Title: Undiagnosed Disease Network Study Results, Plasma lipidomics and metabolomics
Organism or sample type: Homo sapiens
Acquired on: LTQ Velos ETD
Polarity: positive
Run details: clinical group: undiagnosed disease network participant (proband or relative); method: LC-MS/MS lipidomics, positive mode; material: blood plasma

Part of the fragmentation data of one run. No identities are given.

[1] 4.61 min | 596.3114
m_z: [388.1855,433.8128,493.3934,495.1598,496.2122,503.0711,508.3736,527.6155,533.1294,535.2491,536.0601,538.2399,539.3043,540.1228,577.3617,578.1534,579.0328,586.7969]
rel_int: [3,4,3,100,5,8,5,4,8,6,5,4,4,5,8,13,6,5]

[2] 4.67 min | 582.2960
m_z: [195.0419,313.1202,369.1828,439.1285,495.1912]
rel_int: [26,9,21,68,100]

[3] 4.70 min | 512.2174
m_z: [184.0568,494.3175,495.1836,503.4712]
rel_int: [3,20,100,11]

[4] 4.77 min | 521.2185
m_z: [174.9938,224.1984,264.2879,280.1241,299.1913,346.2951,347.2147,373.1794,390.3033,407.0353,436.0483,447.2080,463.2556,464.2442,485.2719,502.4102,503.3543,504.3006]
rel_int: [6,6,18,11,11,7,5,4,4,5,13,4,10,4,11,81,100,34]

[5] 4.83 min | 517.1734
m_z: [171.0356,219.2325,242.1069,310.8703,361.3106,371.1684,394.8480,405.4536,435.2900,454.0700,458.1485,459.1874,473.0203,481.3585,485.3094,499.4095,500.2648,508.8788]
rel_int: [29,11,11,15,11,14,15,15,11,14,11,38,12,37,22,100,17,16]

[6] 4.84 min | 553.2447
m_z: [100.1215,140.1381,195.0428,199.0562,208.7775,211.0749,224.9774,257.7347,369.1970,439.1290,493.0689,495.1901]
rel_int: [8,7,10,7,7,7,6,7,11,41,20,100]

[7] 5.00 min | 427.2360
m_z: [101.1367,110.9864,129.0820,141.0830,255.2053,269.0941,287.2280,342.0263,343.2125,353.2599,367.2609,369.2178,383.2267,391.2463,397.1617,409.2480,410.2624,418.2049]
rel_int: [7,7,13,8,7,100,38,15,7,7,15,27,11,23,7,83,23,15]

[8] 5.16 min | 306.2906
m_z: [100.1070,125.0831,168.0648,194.0773,196.1988,204.1020,207.1434,219.1733,220.9856,228.2292,247.0037,249.1617,251.2335,270.2126,273.3261,274.1928,288.2520,289.1452]
rel_int: [8,23,15,15,10,9,51,9,33,13,21,10,12,8,16,50,100,63]

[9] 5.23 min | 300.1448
m_z: [99.0218,143.0628,156.0244,168.0829,182.0486,199.0136,200.1601,215.0442,229.2165,239.9627,241.0165,242.2303,256.1182,258.2683,266.2861,272.2631,282.0474,283.2245]
rel_int: [5,12,7,8,5,6,5,7,22,23,12,5,14,25,6,8,67,100]

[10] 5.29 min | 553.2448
m_z: [421.0684,423.1609,467.8429,481.1489,490.2149,493.0974,495.0488,509.1508,517.2388,534.7400,535.3509,536.2137,541.3154,544.4072]
rel_int: [4,4,3,3,3,28,100,3,3,7,16,4,3,9]

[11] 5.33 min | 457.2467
m_z: [161.1225,315.0290,320.3957,325.2837,334.7869,339.1725,371.2117,373.1050,385.3529,397.3167,399.2471,412.9077,415.2168,421.2955,434.8169,438.6769,439.3561,440.3346]
rel_int: [10,10,8,10,8,7,10,21,8,16,52,9,10,22,9,9,100,25]

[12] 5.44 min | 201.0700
m_z: [141.0063,142.1582,143.1595,155.0092,156.8637,158.0079,158.9825,159.9618,173.2058,183.0551,184.1900]
rel_int: [27,26,12,4,22,24,28,100,21,15,11]

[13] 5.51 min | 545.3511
m_z: [251.1540,255.1905,357.3467,385.3305,440.8727,459.9094,460.8965,469.4061,473.0897,485.0961,486.1350,487.1245,492.2986,498.4152,501.3699,527.1981,528.2991,536.1826]
rel_int: [7,6,8,6,8,6,6,6,7,48,12,19,7,7,7,100,18,6]

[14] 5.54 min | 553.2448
m_z: [455.1216,465.5433,466.3443,468.3184,471.2075,482.2878,492.8949,494.2983,495.1757,496.9214,499.2091,507.4376,509.1197,517.4313,534.3387,535.3307,536.1606,544.6304]
rel_int: [13,11,17,10,9,20,43,14,100,11,14,9,19,10,8,71,20,13]

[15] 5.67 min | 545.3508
m_z: [184.2079,345.2468,397.2215,401.2225,415.3545,460.0176,469.3954,481.8833,483.4456,485.0903,486.2485,487.1901,501.2130,509.4089,526.3131,527.3192,528.1160,545.3433]
rel_int: [13,12,11,11,12,50,15,18,16,88,34,17,15,28,30,100,38,55]

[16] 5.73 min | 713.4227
m_z: [215.9669,298.1432,416.2744,499.2933,500.2617,525.2907,581.3302,612.0256,629.1425,653.4026,655.1049,673.0682,695.1962,696.4011]
rel_int: [45,79,6,100,4,5,18,4,5,8,9,4,12,4]

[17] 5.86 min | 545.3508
m_z: [184.1795,185.1625,355.2315,357.1894,387.1818,395.2457,399.1509,435.3432,469.2111,473.2051,485.0735,487.1187,500.2927,501.2793,514.5574,526.2344,527.2969,528.2963]
rel_int: [13,7,7,8,20,9,10,7,8,8,40,27,11,7,14,42,100,10]

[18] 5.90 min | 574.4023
m_z: [377.3423,431.1463,455.8065,477.4367,487.2044,489.4046,490.3439,514.1238,515.0830,516.2016,537.5491,538.3762,539.2632,555.6517,556.4384,557.3668,562.7499,565.4530]
rel_int: [7,29,7,9,100,18,11,13,8,9,8,9,10,20,69,51,7,15]

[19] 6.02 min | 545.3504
m_z: [184.0257,185.0303,265.3202,298.9930,360.8555,403.4252,415.2644,425.2470,457.4430,469.2477,485.1164,486.1113,487.1924,501.2438,509.3728,526.3569,527.3730,528.3450]
rel_int: [13,12,11,11,10,16,15,13,12,14,48,40,17,14,12,36,100,14]

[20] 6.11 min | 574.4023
m_z: [117.0629,139.1106,157.9103,164.9685,187.8562,229.0202,282.7627,305.2458,375.1721,431.2352,433.2329,485.3064,487.2985,514.8472,536.9398]
rel_int: [4,7,6,5,4,4,5,5,100,85,4,4,25,5,4]

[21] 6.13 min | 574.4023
m_z: [260.1758,277.0789,431.0975,481.2590,485.2737,487.1619,512.9119,514.0734,515.1039,516.3187,516.9251,532.4893,537.4927,538.4451,555.4539,556.3561,557.3464,565.0953]
rel_int: [6,9,47,14,6,100,6,11,6,7,6,8,6,9,24,40,19,10]

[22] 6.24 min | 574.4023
m_z: [100.8836,136.1079,162.0536,214.0971,297.1107,375.1721,431.2349,487.2970,525.8848,546.3387]
rel_int: [3,4,4,4,3,100,74,22,4,4]

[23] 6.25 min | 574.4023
m_z: [415.7501,431.1895,486.5473,487.2063,516.3432,538.8408,555.3942,556.3909,557.2325,565.0194]
rel_int: [3,34,12,100,4,5,14,14,5,5]

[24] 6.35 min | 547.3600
m_z: [357.2058,398.1158,405.6744,406.3560,459.3217,475.1251,487.2904,488.1954,503.1158,505.3242,512.3393,528.5892,529.4514,530.3622,538.4374,547.3543]
rel_int: [3,4,5,14,5,3,12,10,5,5,3,12,42,100,26,7]

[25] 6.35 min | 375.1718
m_z: [263.0469,319.1095,375.1719]
rel_int: [43,100,59]

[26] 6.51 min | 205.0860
m_z: [121.1010,135.1166,154.1945,163.1122,178.9646,205.0881]
rel_int: [13,10,7,15,11,100]

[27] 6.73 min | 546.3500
m_z: [104.1069,105.1101,167.9799,184.0735,185.0770,185.9909,186.0781,485.2042,528.3348,546.3448]
rel_int: [40,13,7,100,34,4,21,7,11,37]

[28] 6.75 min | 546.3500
m_z: [183.9948,184.9951,185.9843,526.3709,527.2948,528.2735,529.2654]
rel_int: [40,14,5,3,100,86,39]

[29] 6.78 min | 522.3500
m_z: [104.1069,105.1101,184.0735,185.0771,186.0780,457.4021,458.4088,468.3919,486.4019,504.3348,504.4119,522.3459]
rel_int: [41,13,100,36,25,4,7,4,6,14,4,52]

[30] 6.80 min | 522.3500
m_z: [184.0245,185.0272,186.0675,457.4231,458.4270,467.3308,485.3805,486.3728,502.4218,503.3259,504.2923]
rel_int: [38,14,6,4,3,3,6,5,5,81,100]

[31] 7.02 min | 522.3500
m_z: [184.0285,185.0262,186.0246,457.3913,458.4028,461.1730,467.3846,468.3830,485.3873,486.4034,502.2767,503.4206,504.3384]
rel_int: [15,7,4,13,12,20,8,11,17,22,3,30,100]

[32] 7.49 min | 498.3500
m_z: [104.1069,105.1101,184.0735,185.0771,186.0779,479.3322,480.3351,498.3462]
rel_int: [40,12,100,36,21,3,8,21]

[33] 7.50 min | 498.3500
m_z: [104.0223,105.0546,183.9986,184.9801,186.0007,479.2831,480.2468]
rel_int: [7,3,29,9,3,100,31]

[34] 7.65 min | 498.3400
m_z: [104.1069,105.1101,184.0736,185.0772,186.0779,480.3348,498.3460]
rel_int: [46,15,100,38,31,12,30]

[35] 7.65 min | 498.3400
m_z: [104.0144,105.0356,184.0020,185.0108,185.9976,478.2858,479.3007,480.2790]
rel_int: [10,4,37,14,7,5,77,100]

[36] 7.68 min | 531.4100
m_z: [104.1069,105.1101,184.0735,185.0771,186.0777,513.3942,531.4023]
rel_int: [53,16,100,37,28,17,80]

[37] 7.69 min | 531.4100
m_z: [184.0199,185.0327,186.0388,511.4219,512.3713,513.3519]
rel_int: [33,14,6,5,68,100]

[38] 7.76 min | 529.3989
m_z: [104.1070,105.1102,184.0736,185.0773,511.3890,512.3931,529.3995]
rel_int: [37,6,100,17,4,9,4]

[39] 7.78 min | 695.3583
m_z: [518.1473,522.2078,543.3478,544.2328,549.3226,552.1569,567.6055,590.6759,607.1172,635.3029,637.4459,643.3106,663.4578,669.3325,677.5781,678.3900,685.8831,686.7748]
rel_int: [40,15,27,24,16,15,35,18,19,18,43,29,18,17,100,29,15,22]

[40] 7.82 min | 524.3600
m_z: [183.9918,184.9607,185.9713,505.3069,506.2623]
rel_int: [28,12,5,47,100]

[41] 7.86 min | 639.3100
m_z: [338.0272,393.0870,394.0900,395.0926,471.1230,526.1840,527.1869,582.2467,583.2495,639.3125]
rel_int: [4,5,7,6,3,14,28,21,100,15]

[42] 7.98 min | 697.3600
m_z: [327.1201,490.2123,494.8946,551.3033,567.1794,579.4523,594.1010,609.2856,612.3091,636.4207,637.2208,638.3158,639.3647,659.2430,665.4296,679.2875,680.2556,688.4705]
rel_int: [5,6,6,10,5,7,7,11,9,10,100,24,16,13,5,21,13,8]

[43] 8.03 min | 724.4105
m_z: [468.1232,523.2016,565.6619,594.2955,621.2118,622.1849,637.1902,639.2161,662.5325,663.7719,665.3851,666.3727,667.4127,677.4311,687.7594,692.5298,706.4225,707.5092]
rel_int: [6,6,6,8,10,5,96,38,8,22,17,14,7,6,8,15,100,33]

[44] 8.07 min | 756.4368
m_z: [181.0261,283.1097,313.1201,369.1828,557.2072,613.2698,669.3322]
rel_int: [3,4,10,48,28,97,100]

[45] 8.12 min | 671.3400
m_z: [181.0264,182.0299,245.0942,283.1100,284.1133,313.1205,314.1241,315.1263,369.1832,370.1867,371.1891,557.2080,558.2106,559.2130,613.2691,614.2731,615.2766,671.3390]
rel_int: [26,6,8,11,8,25,24,7,67,95,35,14,55,35,12,100,80,47]

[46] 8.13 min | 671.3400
m_z: [369.1702,370.1595,558.1688,613.6716,614.2979,615.0167]
rel_int: [6,7,9,33,100,30]

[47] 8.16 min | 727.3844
m_z: [181.0278,196.1256,196.9277,218.8546,313.1191,320.3311,369.1831,433.9377,452.5540,488.0085,502.1287,510.4588,557.2064,613.2688,658.1079,660.1017,669.3314,672.5180]
rel_int: [3,3,3,4,7,3,41,4,3,4,3,4,18,75,5,3,100,3]

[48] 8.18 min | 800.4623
m_z: [229.7699,385.7027,487.4332,669.3388,670.3416,671.2724,678.9681,694.2743,714.3267,715.3826,726.2389,740.4224,756.6740,765.0589,781.8638,783.1335,790.8672,791.5124]
rel_int: [24,19,22,50,100,63,44,16,24,45,17,28,30,18,37,36,18,20]

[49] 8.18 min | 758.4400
m_z: [184.0734,313.1194,314.1243,369.1830,370.1858,371.1887,399.4010,455.0985,495.1121,557.2010,558.2111,559.2131,613.2648,614.2726,615.2767,670.3345,671.3392,673.3574]
rel_int: [16,9,6,23,44,23,4,4,10,5,17,23,7,53,100,40,100,11]

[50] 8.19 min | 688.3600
m_z: [133.0864,184.0732,218.9326,317.1332,325.2139,374.9457,404.2303,430.9887,576.6699,585.3727]
rel_int: [65,51,28,33,100,38,39,35,39,32]

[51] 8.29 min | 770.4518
m_z: [489.4872,669.3075,670.2927,671.3173,685.1216,685.9419,688.4586,710.2664,712.2260,752.5259,753.7204]
rel_int: [3,100,4,4,7,3,5,4,6,7,4]

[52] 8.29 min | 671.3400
m_z: [181.0262,182.0300,245.0938,283.1089,284.1123,313.1201,314.1236,315.1263,369.1827,370.1862,371.1887,557.2054,558.2103,559.2123,613.2717,614.2723,615.2761,671.3300]
rel_int: [21,4,7,9,6,19,20,10,52,74,45,8,37,44,6,60,100,48]

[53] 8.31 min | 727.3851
m_z: [98.9887,170.0827,173.9990,233.2189,244.1695,280.2860,313.1187,356.7803,369.1824,389.7500,557.2012,606.6309,613.2700,669.3322]
rel_int: [6,5,6,6,6,7,7,6,38,6,17,7,57,100]

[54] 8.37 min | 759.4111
m_z: [189.0309,241.0624,245.0939,301.1568,371.1982,401.2087,701.3588]
rel_int: [5,12,18,4,4,100,13]

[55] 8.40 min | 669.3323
m_z: [181.0264,245.0941,283.1098,313.1202,339.1728,369.1828,383.1982,501.1443,557.2072,613.2696,669.3293]
rel_int: [17,7,12,28,3,100,3,4,55,98,44]

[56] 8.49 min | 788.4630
m_z: [189.0312,241.0627,245.0940,301.1567,371.1985,401.2089,701.3589]
rel_int: [5,11,19,3,4,100,11]

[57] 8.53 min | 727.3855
m_z: [427.1361,642.0593,669.2390,709.3244]
rel_int: [3,3,100,8]

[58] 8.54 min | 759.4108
m_z: [189.0310,241.0626,245.0941,301.1561,371.2018,401.2089,701.3577]
rel_int: [3,10,16,3,3,100,12]

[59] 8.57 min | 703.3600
m_z: [189.0312,190.0348,241.0626,242.0662,243.0684,245.0940,246.0974,247.0996,301.1570,401.2090,402.2126,403.2151]
rel_int: [22,8,27,16,4,47,29,8,4,67,100,52]

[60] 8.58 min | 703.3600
m_z: [245.0375,401.2015,402.1390,403.1035,646.2125,647.2095]
rel_int: [4,73,100,37,6,4]

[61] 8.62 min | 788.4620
m_z: [184.0736,189.0309,241.0626,245.0939,301.1563,371.1973,401.2087,701.3573]
rel_int: [10,5,11,20,4,4,100,11]

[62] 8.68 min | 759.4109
m_z: [184.0733,189.0311,241.0628,245.0940,301.1572,401.2087,701.3573]
rel_int: [9,4,11,16,3,100,16]

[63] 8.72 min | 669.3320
m_z: [181.0268,189.0319,227.0478,245.0947,283.1106,313.1211,314.1247,339.1733,369.1836,370.1873,383.1996,501.1455,557.2087,558.2112,613.2714,614.2746,669.3337]
rel_int: [21,3,4,9,13,33,4,3,100,16,4,4,52,12,86,23,39]

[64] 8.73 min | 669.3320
m_z: [369.1628,557.1841,613.2009]
rel_int: [11,11,100]

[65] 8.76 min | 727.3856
m_z: [422.1279,489.1531,623.3800,624.2669,629.1294,642.2479,658.0147,667.5816,669.3867,695.2810,697.5049,698.8034,701.2958,705.3620,709.4185,710.5503,717.4971,727.3843]
rel_int: [4,4,4,11,4,9,4,8,100,4,7,4,4,8,11,5,5,20]

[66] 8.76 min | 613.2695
m_z: [181.0264,189.0316,227.0474,245.0943,283.1101,297.1257,313.1205,327.1363,369.1831,501.1448,557.2077,613.2703]
rel_int: [8,5,6,9,13,3,100,3,31,8,84,40]

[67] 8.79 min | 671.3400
m_z: [181.0264,182.0298,245.0941,283.1099,284.1132,313.1204,314.1239,315.1262,369.1830,370.1865,371.1889,557.2078,558.2103,559.2125,613.2682,614.2727,615.2761,671.3358]
rel_int: [25,5,8,10,8,23,23,7,64,89,32,13,53,33,11,100,75,42]

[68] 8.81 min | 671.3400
m_z: [369.1986,370.2134,558.2505,613.5557,614.3220,615.1899]
rel_int: [5,6,7,20,100,44]

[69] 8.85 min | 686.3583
m_z: [343.2925,344.1373,413.1663,430.1594,431.0634,459.2571,571.3433,598.4941,601.3182,623.3142,626.2792,627.2105,628.4957,650.7447,651.5841,667.5646,669.2215,669.9929]
rel_int: [7,5,4,4,7,9,13,6,8,8,8,10,7,7,6,12,100,7]

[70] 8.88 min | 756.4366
m_z: [181.0266,245.0948,283.1093,313.1198,369.1825,557.2065,613.2694,669.3315]
rel_int: [4,3,7,18,52,43,100,68]

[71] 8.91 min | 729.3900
m_z: [603.3545,614.3848,631.5080,635.5138,641.1613,644.0438,666.7194,669.3911,670.4191,671.4427,685.5776,687.5170,693.4511,697.4483,707.6730,708.9072,711.4786,712.3892]
rel_int: [8,18,29,12,16,22,9,39,100,74,11,8,7,16,7,10,45,14]

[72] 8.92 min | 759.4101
m_z: [127.0152,184.0736,185.0770,197.0574,227.0682,241.0621,245.0948,281.0536,283.2645,363.1715,401.2090,419.2317,575.3506,653.4460,661.4419,672.3391,677.4081,701.3547]
rel_int: [6,100,5,5,51,5,10,4,11,8,52,6,33,4,6,4,6,17]

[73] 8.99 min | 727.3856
m_z: [413.3685,447.3829,642.3245,664.3680,667.4442,669.3696,709.4789]
rel_int: [4,3,4,3,10,100,8]

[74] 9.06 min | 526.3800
m_z: [184.0434,185.0490,186.0244,506.4132,507.3853,508.3679]
rel_int: [35,13,5,4,71,100]
